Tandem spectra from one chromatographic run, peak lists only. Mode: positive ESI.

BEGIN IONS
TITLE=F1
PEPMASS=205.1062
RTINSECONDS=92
91.0621 8
115.0629 44
116.0664 10
117.0677 32
118.0742 100
119.0763 9
130.0734 29
132.0887 34
142.0732 39
143.0805 69
144.0882 32
145.0900 6
146.0676 64
147.0720 9
159.0998 12
170.0689 21
188.0766 6
END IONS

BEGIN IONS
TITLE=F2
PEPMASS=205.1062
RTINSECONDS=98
91.0621 8
115.0631 46
116.0674 8
117.0684 29
118.0738 100
119.0767 11
130.0738 26
132.0884 25
142.0737 32
143.0805 53
144.0869 34
146.0682 53
147.0707 6
155.0692 6
159.1006 11
170.0688 17
188.0769 6
END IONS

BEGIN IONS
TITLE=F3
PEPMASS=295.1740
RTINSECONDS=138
91.0625 21
109.0739 5
118.0752 4
119.0580 52
136.0836 100
137.0876 15
188.0789 4
END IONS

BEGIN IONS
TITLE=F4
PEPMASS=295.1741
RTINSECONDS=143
91.0627 26
107.0577 6
118.0733 5
119.0583 37
136.0840 100
137.0863 10
END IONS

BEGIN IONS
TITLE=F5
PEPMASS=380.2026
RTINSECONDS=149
112.0947 10
130.0585 10
155.0891 6
183.1358 11
195.0847 5
200.1576 14
211.1509 6
213.0954 10
227.1180 15
255.1173 26
272.1403 100
273.1419 15
315.1815 47
316.1856 11
358.1580 6
375.1874 39
376.1851 10
END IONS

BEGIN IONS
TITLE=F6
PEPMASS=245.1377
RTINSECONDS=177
98.0693 10
103.0634 9
112.0356 6
120.0895 75
121.0928 5
137.0797 7
153.0742 31
154.0822 100
155.0841 11
172.1202 16
173.1218 7
217.1425 10
245.1372 9
END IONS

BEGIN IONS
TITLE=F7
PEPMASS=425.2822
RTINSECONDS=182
116.0806 8
120.0880 5
169.1402 40
183.1566 41
184.1575 5
197.1358 46
198.1412 6
211.1505 100
212.1541 11
215.1445 11
310.2176 11
312.1990 5
END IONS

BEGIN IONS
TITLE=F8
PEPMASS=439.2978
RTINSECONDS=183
126.0640 4
183.1567 14
211.1513 13
229.1615 100
230.1627 12
326.2117 62
327.2144 11
END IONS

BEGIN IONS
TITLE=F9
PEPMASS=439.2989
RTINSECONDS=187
183.1564 17
211.1510 21
229.1614 100
230.1638 10
326.2116 52
327.2157 11
END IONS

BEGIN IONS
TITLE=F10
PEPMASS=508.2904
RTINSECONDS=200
120.0912 7
127.0974 6
129.1106 8
136.0841 41
147.1184 6
155.0901 38
171.0823 6
183.1558 33
211.1464 8
217.1395 33
218.1409 6
226.1581 13
229.1605 100
230.1627 14
233.1330 16
240.1726 12
244.1699 40
245.1383 12
249.1654 15
250.1629 6
252.1397 19
261.1305 12
302.1704 9
304.6965 9
326.2068 12
337.2259 49
338.2297 8
365.2171 19
399.2016 7
END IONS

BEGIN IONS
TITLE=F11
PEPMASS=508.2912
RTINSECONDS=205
119.0575 9
120.0887 17
127.0949 15
129.1099 10
130.0938 7
136.0834 56
147.1188 10
155.0896 66
156.0936 5
171.0819 6
183.1565 30
217.1394 63
218.1446 7
226.1601 20
229.1596 76
230.1625 14
233.1340 22
234.1413 5
240.1750 14
244.1709 100
245.1376 22
249.1661 17
252.1398 24
253.1416 8
261.1280 20
268.1656 7
302.1655 9
304.6981 12
337.2252 83
338.2299 18
365.2203 53
366.2260 10
399.2062 8
434.2770 5
454.3000 6
484.2922 8
END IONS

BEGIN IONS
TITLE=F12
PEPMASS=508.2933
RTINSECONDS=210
119.0583 5
120.0900 16
127.0965 11
129.1123 5
136.0836 38
137.0861 6
147.1214 13
155.0898 52
156.0956 5
183.1560 34
184.1595 4
217.1408 57
218.1436 11
226.1616 14
233.1343 33
240.1761 17
244.1716 100
245.1415 17
252.1402 39
253.1424 9
261.1293 17
262.1329 5
268.1688 6
301.1976 7
302.1639 5
304.6986 10
305.1994 6
337.2278 100
338.2301 16
365.2214 49
366.2247 9
371.2119 4
399.2048 5
454.3016 7
462.2752 5
484.2905 12
END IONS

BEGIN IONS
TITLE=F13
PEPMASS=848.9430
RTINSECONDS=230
147.0845 5
244.1365 36
245.1332 7
341.1860 100
342.1887 21
363.1790 5
446.2150 4
474.2092 10
488.2552 4
684.3423 12
685.3494 4
END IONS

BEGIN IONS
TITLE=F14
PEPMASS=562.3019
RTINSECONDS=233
120.0888 27
129.1101 14
136.0827 6
166.0948 6
169.1434 8
181.1063 8
197.1347 12
209.0972 8
217.1399 22
226.1594 36
244.1398 7
245.1346 15
261.1266 7
263.1437 100
264.1466 14
265.1492 5
274.1635 8
292.1755 6
298.1797 6
302.1555 6
303.1812 9
320.1701 5
326.1752 20
338.1934 5
341.1823 4
355.2183 7
360.1992 5
361.2146 5
373.2240 13
389.2202 17
390.2256 6
466.2381 5
489.2369 7
518.2668 6
536.2828 23
537.2966 5
END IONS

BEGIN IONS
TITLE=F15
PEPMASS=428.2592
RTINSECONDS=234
153.1109 5
169.1409 35
170.1473 5
171.1207 30
181.1120 6
197.1361 62
198.1398 6
199.1153 49
200.1178 10
202.1161 4
263.1469 42
264.1504 8
268.2063 6
270.1856 5
280.1706 24
281.1732 6
296.2017 37
297.2056 6
298.1814 100
299.1851 15
300.1968 6
360.1989 6
369.2525 15
370.2495 5
379.2370 6
395.2660 8
397.2468 56
398.2498 17
END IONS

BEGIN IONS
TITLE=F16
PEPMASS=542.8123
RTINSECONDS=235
119.0901 9
120.0913 4
129.1092 4
169.1416 17
195.0872 9
197.1355 27
199.1176 5
213.0984 5
226.1604 6
230.1207 22
263.1441 100
264.1475 23
280.1718 7
296.2026 18
297.2031 4
298.1820 11
331.1652 10
360.1956 38
361.1983 13
397.2472 5
509.2722 4
527.2778 4
END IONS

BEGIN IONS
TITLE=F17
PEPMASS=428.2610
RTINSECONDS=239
120.0896 4
153.1118 4
169.1406 24
171.1221 26
181.1092 6
197.1357 43
198.1414 6
199.1174 42
200.1198 4
236.1461 5
254.1602 5
263.1466 50
264.1478 12
268.2095 6
270.1866 4
279.1766 9
280.1729 32
281.1809 6
284.6925 8
296.1997 41
297.2065 8
298.1817 100
299.1831 14
300.1886 4
308.1729 5
360.1994 8
367.2775 7
369.2502 18
370.2578 6
379.2356 9
395.2603 13
397.2471 56
398.2529 14
399.2514 4
END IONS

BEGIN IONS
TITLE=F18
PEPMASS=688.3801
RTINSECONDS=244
116.0788 21
127.0945 8
155.0891 21
169.1401 100
170.1433 9
197.1353 37
213.1004 5
217.1374 12
229.1596 6
241.0881 21
245.1319 6
254.1526 7
255.1045 10
263.1468 9
282.2189 5
302.1545 9
310.2047 9
313.6971 5
320.1284 8
338.1392 96
339.1430 20
360.1977 8
367.2384 6
385.2236 8
388.7432 7
393.2242 9
409.2102 66
410.2333 12
417.2117 6
437.2025 64
438.2064 13
568.8269 6
573.3091 13
574.3184 8
654.3758 5
683.3932 6
END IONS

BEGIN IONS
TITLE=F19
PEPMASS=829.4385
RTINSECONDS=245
115.0951 4
147.0840 5
181.1038 5
198.1304 6
209.0983 9
226.1263 18
244.1355 39
245.1357 6
296.1677 6
323.1783 9
341.1856 100
342.1886 17
395.2312 10
406.2100 9
434.2039 25
435.2079 5
436.2565 7
526.2686 9
531.2533 8
616.3411 4
645.3412 5
673.3364 10
674.3371 5
END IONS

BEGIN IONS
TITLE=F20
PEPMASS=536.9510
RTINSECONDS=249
120.0892 18
129.1109 40
136.0831 21
166.0957 8
169.1403 28
195.1206 6
197.1362 19
213.1302 9
215.1253 7
217.1389 34
226.1611 57
227.1631 7
230.1540 6
233.1109 9
240.1402 18
241.1225 12
245.1336 26
254.1566 9
258.1521 16
261.1217 12
263.1439 100
264.1476 26
274.1604 7
313.1868 8
326.1749 13
327.1874 7
337.1928 7
355.2021 10
371.1964 14
372.1816 8
376.1734 9
389.1957 20
390.1967 6
417.2151 6
502.2603 8
511.2622 7
END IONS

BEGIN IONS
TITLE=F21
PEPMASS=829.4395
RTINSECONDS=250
181.1040 4
198.1302 5
209.0981 9
226.1254 23
244.1356 39
245.1358 6
296.1674 5
323.1760 9
341.1855 100
342.1877 19
395.2304 11
406.2086 7
434.2053 22
435.2061 4
436.2536 7
488.2517 4
526.2693 10
531.2548 6
616.3434 4
645.3395 6
673.3369 10
END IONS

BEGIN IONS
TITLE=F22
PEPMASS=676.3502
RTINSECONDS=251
120.0905 5
129.1090 5
166.0945 5
169.1409 6
181.1045 7
197.1339 5
201.1136 6
209.0993 9
217.1408 14
226.1607 30
227.1622 4
229.1095 7
245.1291 8
263.1439 100
264.1476 18
326.1765 14
371.2103 6
376.1727 16
389.2220 8
489.2367 4
536.2890 4
END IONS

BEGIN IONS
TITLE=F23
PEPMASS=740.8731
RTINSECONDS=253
120.0888 5
166.0951 7
167.0919 7
169.1374 5
181.1051 6
185.0991 9
189.0937 4
209.1023 9
217.1403 24
218.1474 5
226.1620 25
233.1023 15
245.1348 8
261.1017 6
263.1455 100
264.1457 15
326.1713 6
360.1989 5
389.2187 9
489.2354 4
633.3400 4
714.3765 5
END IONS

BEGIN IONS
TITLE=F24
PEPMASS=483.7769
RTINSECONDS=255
120.0890 6
140.0767 12
169.1404 49
170.1435 5
184.1442 5
185.0990 6
197.1348 68
198.1372 10
263.1436 100
264.1454 17
266.1177 4
268.2073 6
292.1339 13
294.1866 10
296.2012 72
297.2049 14
310.1448 28
311.1462 5
337.1902 4
360.1934 38
361.1977 9
365.2589 5
367.2731 8
381.2152 24
382.2184 4
393.2516 14
395.2672 30
396.2683 8
409.2108 24
410.2119 7
464.3214 4
480.2838 4
END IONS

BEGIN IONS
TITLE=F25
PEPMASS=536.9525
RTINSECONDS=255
115.0973 5
120.0902 18
129.1120 30
136.0833 18
169.1411 27
181.1331 10
195.1178 9
197.1344 12
209.0995 6
213.1292 6
217.1395 39
226.1594 51
227.1609 8
230.1517 6
240.1411 16
241.1255 7
245.1360 22
247.1498 6
258.1506 7
261.1063 6
263.1454 100
264.1491 16
306.2242 13
309.1920 6
320.1644 5
326.1770 20
337.1961 6
354.1580 6
355.1974 11
361.2191 7
371.1913 11
372.1764 6
373.2199 7
376.1779 10
389.1964 15
502.2631 6
END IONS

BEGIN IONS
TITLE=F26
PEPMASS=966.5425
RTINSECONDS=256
169.1402 4
263.1444 28
310.1452 5
360.1953 100
361.1978 25
381.2176 7
409.2100 22
480.2807 6
508.2759 24
509.2794 6
END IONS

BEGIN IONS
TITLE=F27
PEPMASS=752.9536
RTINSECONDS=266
211.1512 6
263.1451 69
264.1475 11
308.2025 6
360.1957 100
361.1985 23
409.2453 4
638.3514 6
END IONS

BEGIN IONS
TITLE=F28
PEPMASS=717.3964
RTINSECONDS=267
120.0888 6
169.1419 27
189.0957 5
197.1357 11
217.1423 6
242.1566 5
245.1204 100
246.1237 13
266.1196 6
268.2076 7
292.1347 13
296.2028 13
310.1439 31
311.1449 5
342.1842 18
343.1879 6
355.1665 9
358.2142 6
381.2153 34
382.2188 7
409.2096 74
410.2128 13
425.2214 4
427.2724 9
455.2662 29
456.2681 7
472.2935 12
480.2797 14
486.2674 7
508.2754 33
509.2837 10
555.3246 6
583.3218 43
584.3242 13
607.3419 6
682.3956 5
END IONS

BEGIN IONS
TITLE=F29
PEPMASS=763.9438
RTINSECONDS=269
183.1573 9
195.1205 5
211.1516 10
263.1446 45
264.1467 8
308.2021 5
360.1944 100
361.1972 23
707.3929 11
707.8951 10
708.3958 6
END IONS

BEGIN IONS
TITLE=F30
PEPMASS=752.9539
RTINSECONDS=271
211.1522 4
263.1447 62
264.1467 8
308.2031 6
360.1951 100
361.1982 24
END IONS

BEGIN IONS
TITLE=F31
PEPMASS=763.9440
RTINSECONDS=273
183.1548 11
195.1173 5
197.1339 5
211.1500 12
263.1454 51
264.1465 9
308.2015 6
360.1953 100
361.1986 31
382.1772 4
527.8023 5
707.3907 11
707.8921 10
708.4071 5
END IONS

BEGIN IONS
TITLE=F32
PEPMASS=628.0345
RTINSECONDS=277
127.0960 6
136.0837 84
155.0914 7
169.1405 20
181.1035 49
182.1098 9
183.1555 16
197.1350 21
199.1140 6
209.0965 7
211.1521 10
212.1408 7
227.1109 7
230.1174 6
231.1775 28
232.1786 8
241.0917 8
258.1028 14
264.1396 7
275.1077 20
292.1334 100
293.1385 18
310.2182 10
313.7025 7
367.2376 7
393.2362 11
404.1515 11
404.7308 7
410.2477 6
421.1728 39
422.1794 8
430.2618 6
496.8096 6
510.8069 14
511.7981 6
518.2217 8
END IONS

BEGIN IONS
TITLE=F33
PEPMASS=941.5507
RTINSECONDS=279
136.0836 34
169.1404 10
181.1039 25
183.1580 9
197.1357 13
211.1503 17
231.1758 20
258.1099 12
264.1407 6
275.1096 16
280.1714 7
292.1339 100
293.1345 16
310.2172 13
324.2340 12
326.1731 8
367.2357 6
404.1486 13
421.1724 73
422.1742 15
437.2069 5
439.2567 6
441.3087 35
442.3091 7
518.2303 5
559.3326 6
615.8689 9
616.3724 8
617.2941 13
672.4136 5
721.3823 5
730.3734 10
730.9560 7
731.4418 6
787.3997 5
825.9509 6
END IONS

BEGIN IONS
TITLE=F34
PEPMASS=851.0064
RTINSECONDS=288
169.1413 38
183.1572 14
197.1357 10
211.1515 24
231.1773 39
232.1812 5
310.2172 5
324.2335 12
338.1398 38
339.1416 8
367.2363 6
409.2109 55
410.2177 9
437.2059 100
438.2082 21
441.3092 30
442.3127 6
461.2735 9
461.7747 5
496.8074 6
510.8057 8
517.8113 6
522.2925 5
550.2878 22
551.2902 6
559.3315 7
607.3104 9
608.3149 4
615.8748 10
616.3727 6
616.8529 7
617.3483 5
630.8433 7
631.3406 5
683.3963 5
711.3918 7
END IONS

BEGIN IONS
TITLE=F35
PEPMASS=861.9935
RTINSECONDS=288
169.1409 48
170.1421 7
183.1565 19
197.1352 14
211.1519 30
231.1765 53
324.2317 12
338.1382 49
339.1424 9
409.2112 57
410.2185 10
437.2038 90
438.2043 22
441.3100 28
442.3158 7
461.2701 8
500.2880 9
517.8110 8
522.2909 7
550.2880 27
551.2882 7
595.3272 7
607.3135 12
615.8692 6
630.8425 7
631.3466 7
649.8154 10
650.3195 11
740.8870 10
741.3959 7
741.9385 7
742.4446 10
754.8832 7
755.3878 8
812.4546 6
861.9901 100
END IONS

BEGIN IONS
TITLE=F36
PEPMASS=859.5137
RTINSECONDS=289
169.1411 48
183.1576 17
197.1374 13
211.1519 37
231.1768 54
241.0885 7
310.2157 8
324.2314 16
338.1388 50
339.1429 13
367.2385 6
409.2098 62
410.2145 14
437.2032 100
438.2096 30
441.3109 33
442.3074 12
461.2709 11
500.2892 8
510.8025 8
517.8107 7
522.2910 9
550.2867 33
551.2885 9
607.3071 10
630.8497 8
649.8187 9
650.3130 7
740.8860 8
741.3901 8
741.9361 7
742.4380 7
754.8846 8
755.3924 7
812.4492 8
812.9531 7
END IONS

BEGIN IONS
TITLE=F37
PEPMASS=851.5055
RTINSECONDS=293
169.1408 53
170.1424 7
183.1565 14
197.1376 10
211.1511 26
231.1754 67
232.1810 8
254.1537 6
310.2148 6
324.2300 18
338.1383 60
339.1424 11
367.2376 5
405.2238 6
409.2104 59
410.2174 13
437.2017 100
438.2044 28
441.3075 25
442.3107 8
461.2654 11
503.8167 5
510.7980 6
511.3054 6
517.8097 7
522.2868 6
550.2858 23
551.2900 5
559.3305 5
607.3092 10
608.3170 5
615.8754 5
616.3774 5
617.3537 5
630.8433 8
711.3937 11
END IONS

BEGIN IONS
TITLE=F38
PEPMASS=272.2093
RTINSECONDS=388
159.0756 41
160.0799 4
172.0818 18
184.0808 6
270.1929 8
272.2075 100
END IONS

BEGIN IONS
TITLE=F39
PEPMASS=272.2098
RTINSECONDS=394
159.0766 20
160.0825 5
172.0813 10
184.0859 2
270.1889 4
272.2073 100
END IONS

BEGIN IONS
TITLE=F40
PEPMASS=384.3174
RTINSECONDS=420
124.1204 10
152.1141 8
170.1241 24
195.0855 4
198.1177 10
223.0811 15
251.0758 8
338.3089 100
339.3116 21
384.3125 10
END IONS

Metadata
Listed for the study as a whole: Xanthomonas retroflexus, Paenibacillus amylolyticus
MS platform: microTOF LC
Sample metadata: extract: pooled methanol, butanol and ethyl acetate; medium: 50% tryptic soy agar; time: 48 h
Project: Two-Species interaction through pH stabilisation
